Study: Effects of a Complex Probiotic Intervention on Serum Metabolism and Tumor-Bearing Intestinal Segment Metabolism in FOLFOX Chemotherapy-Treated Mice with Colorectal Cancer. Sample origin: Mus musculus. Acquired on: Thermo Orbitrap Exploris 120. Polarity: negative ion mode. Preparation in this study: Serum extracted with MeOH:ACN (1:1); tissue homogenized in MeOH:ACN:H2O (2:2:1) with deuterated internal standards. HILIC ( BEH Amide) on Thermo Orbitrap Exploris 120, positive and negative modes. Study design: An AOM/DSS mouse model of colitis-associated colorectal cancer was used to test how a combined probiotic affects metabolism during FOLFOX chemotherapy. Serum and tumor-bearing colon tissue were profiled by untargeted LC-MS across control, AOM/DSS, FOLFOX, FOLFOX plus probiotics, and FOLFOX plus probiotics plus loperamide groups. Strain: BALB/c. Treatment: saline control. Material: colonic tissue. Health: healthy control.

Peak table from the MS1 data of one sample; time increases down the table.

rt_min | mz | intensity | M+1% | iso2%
3.79 | 514.064 | 2.0e5 | - | -
3.79 | 470.099 | 1.4e5 | - | -
3.80 | 323.045 | 1.0e6 | - | -
3.80 | 369.066 | 1.0e6 | 11 | -
3.80 | 307.078 | 9.5e5 | 5 | -
3.80 | 345.027 | 5.5e5 | - | -
3.80 | 329.060 | 3.5e5 | - | -
3.80 | 321.062 | 3.3e5 | - | -
3.80 | 456.083 | 3.3e5 | - | -
3.80 | 478.066 | 3.2e5 | - | -
3.80 | 339.020 | 3.2e5 | - | -
3.80 | 380.058 | 3.1e5 | - | -
3.80 | 361.001 | 2.8e5 | - | -
3.80 | 391.048 | 2.6e5 | - | -
3.80 | 524.086 | 2.0e5 | - | -
3.80 | 351.041 | 2.0e5 | - | -
3.80 | 335.065 | 1.9e5 | - | -
3.80 | 500.049 | 1.9e5 | - | -
3.80 | 385.041 | 1.7e5 | - | -
3.80 | 408.024 | 1.5e5 | - | -
3.80 | 472.057 | 1.5e5 | - | -
3.80 | 245.077 | 1.4e5 | - | -
3.81 | 309.030 | 1.3e6 | 8 | -
3.81 | 331.012 | 7.7e5 | 9 | -
3.81 | 303.022 | 6.3e5 | - | -
3.81 | 442.068 | 6.0e5 | 10 | -
3.81 | 235.991 | 5.7e5 | - | -
3.81 | 314.964 | 4.3e5 | - | -
3.81 | 270.001 | 4.1e5 | - | -
3.81 | 203.030 | 3.9e5 | - | -
3.81 | 388.108 | 3.6e5 | - | -
3.81 | 325.112 | 3.0e5 | - | -
3.81 | 389.131 | 2.8e5 | - | -
3.81 | 372.025 | 2.4e5 | - | -
3.81 | 458.042 | 2.3e5 | - | -
3.81 | 458.149 | 2.1e5 | - | -
3.81 | 279.034 | 1.9e5 | - | -
3.81 | 486.032 | 1.9e5 | - | -
3.81 | 274.024 | 1.7e5 | - | -
3.81 | 480.025 | 1.7e5 | - | -
3.81 | 394.007 | 1.4e5 | - | -
3.82 | 236.014 | 1.7e6 | 7 | -
3.82 | 214.995 | 8.4e5 | - | -
3.82 | 288.032 | 8.0e5 | 12 | -
3.82 | 275.020 | 6.9e5 | - | -
3.82 | 154.012 | 6.9e5 | - | -
3.82 | 214.033 | 6.9e5 | 7 | -
3.82 | 428.056 | 5.8e5 | - | -
3.82 | 318.017 | 5.8e5 | 10 | -
3.82 | 71.013 | 5.6e5 | - | -
3.82 | 325.005 | 4.0e5 | 19 | 68
3.82 | 346.986 | 3.6e5 | - | -
3.82 | 464.050 | 2.9e5 | - | -
3.82 | 214.020 | 2.0e5 | - | -
3.82 | 302.044 | 1.8e5 | - | -
3.82 | 403.193 | 1.7e5 | - | -
3.82 | 308.991 | 1.6e5 | - | -
3.82 | 229.997 | 1.4e5 | - | -
3.83 | 382.099 | 1.1e6 | - | -
3.83 | 355.040 | 3.1e5 | - | -
3.83 | 238.989 | 3.0e5 | - | -
3.83 | 300.011 | 2.8e5 | - | -
3.83 | 267.985 | 2.5e5 | - | -
3.83 | 450.038 | 1.8e5 | - | -
3.83 | 413.015 | 1.7e5 | - | -
3.83 | 321.129 | 1.5e5 | - | -
3.83 | 358.012 | 1.5e5 | - | -
3.83 | 428.989 | 1.4e5 | - | -
3.83 | 289.016 | 1.4e5 | - | -
3.84 | 251.988 | 7.7e5 | - | -
3.84 | 217.991 | 6.2e5 | - | -
3.84 | 300.048 | 3.9e5 | - | -
3.84 | 349.053 | 2.7e5 | - | -
3.84 | 247.970 | 1.9e5 | - | -
3.84 | 415.993 | 1.9e5 | - | -
3.84 | 400.020 | 1.8e5 | - | -
3.84 | 182.043 | 1.5e5 | - | -
3.85 | 318.058 | 4.9e5 | - | -
3.85 | 160.061 | 3.8e5 | - | -
3.87 | 300.084 | 1.1e6 | - | -
3.87 | 226.048 | 1.1e6 | - | -
3.87 | 217.082 | 8.2e5 | - | -
3.87 | 373.100 | 3.9e5 | - | -
3.87 | 322.066 | 3.1e5 | - | -
3.87 | 333.991 | 2.9e5 | - | -
3.87 | 395.082 | 2.5e5 | - | -
3.87 | 303.059 | 2.0e5 | - | -
3.87 | 417.064 | 1.9e5 | - | -
3.87 | 404.069 | 1.6e5 | - | -
3.87 | 320.992 | 1.4e5 | - | -
3.88 | 328.057 | 4.4e5 | - | -
3.88 | 264.108 | 2.2e5 | - | -
3.88 | 244.006 | 2.1e5 | - | -
3.88 | 386.031 | 1.9e5 | - | -
3.88 | 262.954 | 1.7e5 | - | -
3.88 | 181.009 | 1.4e5 | - | -
3.89 | 146.965 | 1.8e6 | - | -
3.89 | 346.054 | 1.0e6 | 11 | -
3.89 | 219.998 | 5.1e5 | - | -
3.89 | 223.019 | 2.8e5 | - | -
3.89 | 353.035 | 2.7e5 | - | -
3.89 | 305.022 | 2.5e5 | - | -
3.89 | 375.017 | 1.4e5 | - | -
3.90 | 198.017 | 1.7e6 | 5 | -
3.90 | 534.095 | 1.0e6 | - | -
3.90 | 236.004 | 3.6e5 | - | -
3.90 | 211.012 | 2.5e5 | - | -
3.90 | 240.870 | 2.3e5 | - | -
3.90 | 299.005 | 1.6e5 | - | -
3.90 | 237.870 | 1.5e5 | - | -
3.90 | 238.869 | 1.4e5 | - | -
3.91 | 308.055 | 1.1e6 | - | -
3.91 | 243.098 | 2.9e5 | - | -
3.91 | 330.037 | 2.1e5 | - | -
3.91 | 399.979 | 1.7e5 | - | -
3.91 | 243.061 | 1.5e5 | - | -
3.91 | 225.050 | 1.4e5 | - | -
3.92 | 233.077 | 1.5e6 | 11 | -
3.92 | 171.006 | 1.1e6 | - | -
3.92 | 295.993 | 7.1e5 | - | -
3.92 | 274.103 | 6.5e5 | - | -
3.92 | 539.064 | 6.1e5 | - | -
3.92 | 517.082 | 5.5e5 | - | -
3.92 | 362.022 | 5.0e5 | - | -
3.92 | 413.057 | 4.9e5 | - | -
3.92 | 343.015 | 4.8e5 | - | -
3.92 | 302.001 | 4.8e5 | - | -
3.92 | 272.088 | 3.7e5 | - | -
3.92 | 561.047 | 3.7e5 | - | -
3.92 | 377.997 | 3.6e5 | - | -
3.92 | 435.039 | 3.3e5 | - | -
3.92 | 364.997 | 2.7e5 | - | -
3.92 | 444.025 | 2.6e5 | - | -
3.92 | 317.975 | 2.2e5 | - | -
3.92 | 370.014 | 1.9e5 | - | -
3.92 | 451.013 | 1.6e5 | - | -
3.92 | 255.059 | 1.5e5 | - | -
3.92 | 457.020 | 1.4e5 | - | -
3.92 | 577.020 | 1.4e5 | - | -
3.92 | 555.038 | 1.4e5 | - | -
3.92 | 460.000 | 1.4e5 | - | -
3.93 | 219.061 | 8.3e5 | - | -
3.93 | 226.995 | 8.1e5 | 5 | -
3.93 | 323.027 | 7.2e5 | 9 | -
3.93 | 202.035 | 4.7e5 | - | -
3.93 | 580.131 | 2.3e5 | - | -
3.93 | 283.104 | 1.9e5 | - | -
3.93 | 602.113 | 1.8e5 | - | -
3.93 | 380.970 | 1.7e5 | - | -
3.94 | 421.027 | 1.3e6 | 14 | -
3.94 | 257.006 | 9.5e5 | - | -
3.94 | 307.114 | 9.0e5 | 12 | -
3.94 | 260.088 | 5.7e5 | - | -
3.94 | 320.055 | 5.0e5 | 15 | -
3.94 | 226.011 | 4.4e5 | - | -
3.94 | 375.058 | 4.0e5 | - | -
3.94 | 437.001 | 4.0e5 | 23 | -
3.94 | 244.022 | 3.6e5 | - | -
3.94 | 247.993 | 1.7e5 | - | -
3.94 | 560.139 | 1.7e5 | - | -
3.96 | 343.068 | 8.4e5 | 10 | 5
3.96 | 96.969 | 3.0e5 | - | -
3.96 | 359.042 | 2.2e5 | - | -
3.96 | 425.071 | 1.9e5 | - | -
3.96 | 185.056 | 1.5e5 | - | -
3.97 | 254.014 | 1.6e6 | 7 | 7
3.97 | 203.067 | 7.0e5 | - | -
3.97 | 331.042 | 3.6e5 | - | -
3.97 | 143.991 | 3.0e5 | - | -
3.97 | 283.028 | 2.1e5 | - | -
3.97 | 173.965 | 2.0e5 | - | -
3.97 | 172.957 | 2.0e5 | - | -
3.97 | 154.947 | 1.5e5 | - | -
3.97 | 203.022 | 1.4e5 | - | -
3.98 | 210.972 | 1.1e6 | - | -
3.98 | 330.995 | 2.8e5 | - | -
3.98 | 209.975 | 2.6e5 | - | -
3.98 | 130.014 | 2.1e5 | - | -
3.98 | 132.995 | 2.0e5 | - | -
3.99 | 270.985 | 1.2e6 | - | -
3.99 | 419.053 | 7.8e5 | 12 | -
3.99 | 537.095 | 7.5e5 | 23 | -
3.99 | 354.973 | 7.3e5 | - | -
3.99 | 287.952 | 7.2e5 | - | -
3.99 | 313.003 | 6.1e5 | - | -
3.99 | 312.854 | 5.0e5 | - | -
3.99 | 356.004 | 3.5e5 | - | -
3.99 | 251.979 | 3.4e5 | - | -
3.99 | 377.986 | 2.9e5 | - | -
3.99 | 316.043 | 2.9e5 | - | -
3.99 | 209.029 | 2.4e5 | - | -
3.99 | 441.035 | 1.9e5 | - | -
3.99 | 174.004 | 1.8e5 | - | -
4.01 | 195.926 | 1.7e6 | - | -
4.01 | 196.931 | 1.7e6 | - | -
4.01 | 232.882 | 1.6e6 | - | -
4.01 | 352.831 | 1.6e6 | - | -
4.01 | 563.121 | 1.6e6 | 18 | 10
4.01 | 456.806 | 1.6e6 | - | -
4.01 | 314.875 | 1.5e6 | - | -
4.01 | 472.780 | 1.3e6 | - | -
4.01 | 661.088 | 8.8e5 | - | -
4.01 | 218.904 | 7.5e5 | - | -
4.01 | 292.894 | 7.0e5 | - | -
4.01 | 450.800 | 6.6e5 | - | -
4.01 | 434.825 | 6.4e5 | - | -
4.01 | 592.729 | 5.3e5 | - | -
4.01 | 338.852 | 5.1e5 | - | -
4.01 | 97.959 | 5.0e5 | - | -
4.01 | 98.964 | 5.0e5 | - | -
4.01 | 576.755 | 4.8e5 | - | -
4.01 | 488.754 | 3.8e5 | - | -
4.01 | 178.962 | 3.6e5 | - | -
4.01 | 281.057 | 3.6e5 | - | -
4.01 | 330.850 | 3.5e5 | - | -
4.01 | 474.777 | 3.3e5 | - | -
4.01 | 354.827 | 3.2e5 | - | -
4.01 | 358.838 | 3.2e5 | - | -
4.01 | 156.926 | 3.2e5 | - | -
4.01 | 330.840 | 3.1e5 | - | -
4.01 | 374.813 | 2.6e5 | - | -
4.01 | 234.879 | 1.9e5 | - | -
4.01 | 178.950 | 1.7e5 | - | -
4.01 | 218.913 | 1.6e5 | - | -
4.01 | 368.806 | 1.6e5 | - | -
4.01 | 275.021 | 1.5e5 | - | -
4.01 | 217.908 | 1.4e5 | - | -
4.01 | 230.981 | 1.4e5 | - | -
4.02 | 283.980 | 6.6e5 | - | -
4.02 | 238.890 | 5.6e5 | - | -
4.02 | 158.993 | 4.9e5 | - | -
4.02 | 118.942 | 3.8e5 | - | -
4.02 | 176.933 | 3.5e5 | - | -
4.02 | 175.936 | 3.2e5 | - | -
4.02 | 218.943 | 3.1e5 | - | -
4.02 | 309.855 | 2.9e5 | - | -
4.02 | 254.864 | 2.9e5 | - | -
4.02 | 494.762 | 1.7e5 | - | -
4.02 | 478.789 | 1.4e5 | - | -
4.04 | 270.938 | 1.4e6 | - | -
4.04 | 224.980 | 1.3e6 | - | -
4.04 | 352.044 | 7.7e5 | - | -
4.04 | 200.944 | 7.0e5 | - | -
4.04 | 330.969 | 5.1e5 | - | -
4.04 | 210.910 | 3.9e5 | - | -
4.04 | 312.854 | 3.8e5 | - | -
4.04 | 177.003 | 3.6e5 | - | -
4.04 | 269.942 | 3.6e5 | - | -
4.04 | 274.103 | 3.6e5 | - | -
4.04 | 310.853 | 3.3e5 | - | -
4.04 | 251.958 | 3.3e5 | - | -
4.04 | 181.937 | 3.2e5 | - | -
4.04 | 348.915 | 3.0e5 | - | -
4.04 | 353.028 | 3.0e5 | - | -
4.04 | 282.947 | 2.7e5 | - | -
4.04 | 306.856 | 2.6e5 | - | -
4.04 | 606.072 | 2.3e5 | - | -
4.04 | 298.921 | 2.3e5 | - | -
4.04 | 372.070 | 2.2e5 | - | -
4.04 | 288.887 | 2.1e5 | - | -
4.04 | 314.945 | 2.0e5 | - | -
4.04 | 208.937 | 2.0e5 | - | -
4.04 | 230.934 | 1.6e5 | - | -
4.04 | 271.938 | 1.4e5 | - | -
4.05 | 337.033 | 1.2e6 | - | -
4.05 | 194.905 | 1.0e6 | - | -
4.05 | 236.987 | 9.0e5 | - | -
4.05 | 226.995 | 7.5e5 | - | -
4.05 | 314.964 | 6.9e5 | - | -
4.05 | 313.003 | 6.2e5 | - | -
4.05 | 366.925 | 3.7e5 | - | -
4.05 | 196.894 | 3.4e5 | - | -
4.05 | 315.011 | 3.3e5 | - | -
4.05 | 331.043 | 2.6e5 | - | -
4.05 | 272.882 | 2.5e5 | - | -
4.05 | 189.051 | 2.4e5 | - | -
4.05 | 235.991 | 2.4e5 | - | -
4.05 | 242.936 | 2.4e5 | - | -
4.05 | 347.038 | 2.2e5 | - | -
4.05 | 266.939 | 2.1e5 | - | -
4.05 | 424.047 | 2.1e5 | - | -
4.05 | 312.006 | 1.5e5 | - | -
4.05 | 168.006 | 1.4e5 | - | -
4.06 | 153.990 | 9.2e5 | - | -
4.06 | 96.969 | 7.5e5 | - | -
4.06 | 305.044 | 3.1e5 | - | -
4.06 | 192.987 | 2.2e5 | - | -
4.06 | 188.962 | 1.9e5 | - | -
4.07 | 431.025 | 1.4e6 | - | -
4.07 | 85.029 | 1.4e6 | - | -
4.07 | 111.008 | 1.1e6 | - | -
4.07 | 497.064 | 7.0e5 | - | -
4.07 | 453.005 | 5.3e5 | - | -
4.07 | 680.120 | 4.6e5 | - | -
4.07 | 467.032 | 4.3e5 | - | -
4.07 | 432.983 | 4.2e5 | - | -
4.07 | 290.966 | 3.1e5 | - | -
4.07 | 243.985 | 2.3e5 | - | -
4.07 | 200.980 | 2.0e5 | - | -
4.07 | 241.011 | 1.9e5 | - | -
4.07 | 474.989 | 1.7e5 | - | -
4.08 | 503.055 | 1.3e6 | - | -
4.08 | 258.985 | 1.1e6 | - | -
4.08 | 274.056 | 8.2e5 | - | -
4.08 | 505.072 | 6.8e5 | - | -
4.08 | 418.035 | 5.3e5 | - | -
4.08 | 268.915 | 4.1e5 | - | -
4.08 | 338.987 | 4.0e5 | - | -
4.08 | 445.035 | 3.8e5 | - | -
4.08 | 513.038 | 3.7e5 | - | -
4.08 | 428.058 | 3.5e5 | - | -
4.08 | 303.011 | 2.8e5 | - | -
4.08 | 290.098 | 2.7e5 | - | -
4.08 | 436.049 | 2.6e5 | - | -
4.08 | 246.967 | 2.6e5 | - | -
4.08 | 656.109 | 2.3e5 | - | -
4.08 | 266.052 | 2.3e5 | - | -
4.08 | 285.000 | 2.1e5 | - | -
4.08 | 240.975 | 1.8e5 | - | -
4.08 | 361.016 | 1.7e5 | - | -
4.08 | 621.082 | 1.7e5 | - | -
4.09 | 261.001 | 1.0e6 | - | -
4.09 | 287.016 | 6.9e5 | - | -
4.09 | 341.003 | 4.0e5 | - | -
4.09 | 298.032 | 3.2e5 | - | -
4.09 | 518.067 | 1.6e5 | - | -
4.09 | 270.930 | 1.5e5 | - | -
4.10 | 301.032 | 1.2e6 | 8 | -
4.10 | 404.044 | 4.7e5 | - | -
4.10 | 253.009 | 4.0e5 | - | -
4.10 | 334.124 | 2.9e5 | - | -
4.10 | 487.096 | 2.7e5 | - | -
4.10 | 343.018 | 2.4e5 | 32 | -
4.10 | 274.989 | 2.4e5 | - | -
4.10 | 250.993 | 2.2e5 | - | -
4.10 | 494.057 | 1.6e5 | - | -
4.12 | 319.042 | 1.8e6 | 8 | -
4.12 | 255.983 | 2.2e5 | - | -
4.12 | 399.008 | 1.8e5 | - | -
4.12 | 362.985 | 1.5e5 | - | -
4.13 | 566.121 | 1.9e6 | 24 | 9
4.13 | 588.103 | 4.1e5 | - | -
4.13 | 303.082 | 2.3e5 | - | -
4.13 | 282.557 | 2.0e5 | - | -
4.13 | 273.145 | 1.6e5 | - | -
4.13 | 604.077 | 1.5e5 | - | -
4.14 | 311.014 | 4.6e5 | - | -
4.14 | 565.046 | 2.4e5 | - | -
4.14 | 401.024 | 2.2e5 | - | -
4.14 | 211.000 | 1.9e5 | - | -
4.14 | 459.029 | 1.5e5 | - | -
4.15 | 138.980 | 1.6e6 | - | -
4.15 | 323.027 | 1.0e6 | 12 | -
4.15 | 228.975 | 5.3e5 | - | -
4.15 | 298.069 | 4.5e5 | - | -
4.15 | 319.006 | 2.6e5 | - | -
4.15 | 313.990 | 2.4e5 | - | -
4.15 | 291.082 | 2.2e5 | - | -
4.15 | 260.040 | 2.1e5 | - | -
4.15 | 302.027 | 1.5e5 | - | -
4.15 | 329.029 | 1.5e5 | - | -
4.16 | 284.017 | 7.9e5 | - | -
4.16 | 246.061 | 6.8e5 | - | -
4.16 | 365.998 | 5.2e5 | - | -
4.16 | 228.051 | 3.1e5 | - | -
4.16 | 547.119 | 2.6e5 | - | -
4.16 | 309.039 | 2.0e5 | - | -
4.16 | 314.964 | 2.0e5 | - | -
4.16 | 362.049 | 1.9e5 | - | -
4.16 | 216.957 | 1.4e5 | - | -
4.16 | 246.986 | 1.4e5 | - | -
4.17 | 359.063 | 1.2e6 | 12 | 34
4.17 | 285.996 | 8.2e5 | - | -
4.17 | 375.037 | 4.1e5 | - | -
4.17 | 218.030 | 4.1e5 | - | -
4.17 | 272.088 | 2.8e5 | - | -
4.17 | 435.047 | 2.5e5 | - | -
4.17 | 441.066 | 2.3e5 | - | -
4.17 | 567.100 | 1.8e5 | - | -
4.17 | 457.042 | 1.6e5 | 24 | -
4.17 | 236.023 | 1.6e5 | - | -
4.17 | 422.059 | 1.5e5 | - | -
4.18 | 175.024 | 9.2e5 | - | -
4.18 | 445.052 | 7.5e5 | - | -
4.18 | 382.051 | 2.0e5 | - | -
4.18 | 226.011 | 1.6e5 | - | -
4.18 | 157.014 | 1.5e5 | - | -
4.20 | 376.042 | 5.5e5 | - | -
4.20 | 244.022 | 3.5e5 | - | -
4.20 | 652.079 | 1.8e5 | - | -
4.20 | 392.016 | 1.8e5 | - | -
4.20 | 352.092 | 1.4e5 | - | -
4.21 | 369.020 | 4.5e5 | 11 | -
4.21 | 398.026 | 1.7e5 | - | -
4.21 | 396.053 | 1.4e5 | - | -
4.21 | 155.020 | 1.4e5 | - | -
4.22 | 243.027 | 4.6e5 | - | -
4.22 | 199.001 | 3.2e5 | - | -
4.22 | 235.008 | 2.5e5 | - | -
4.22 | 274.032 | 1.6e5 | - | -
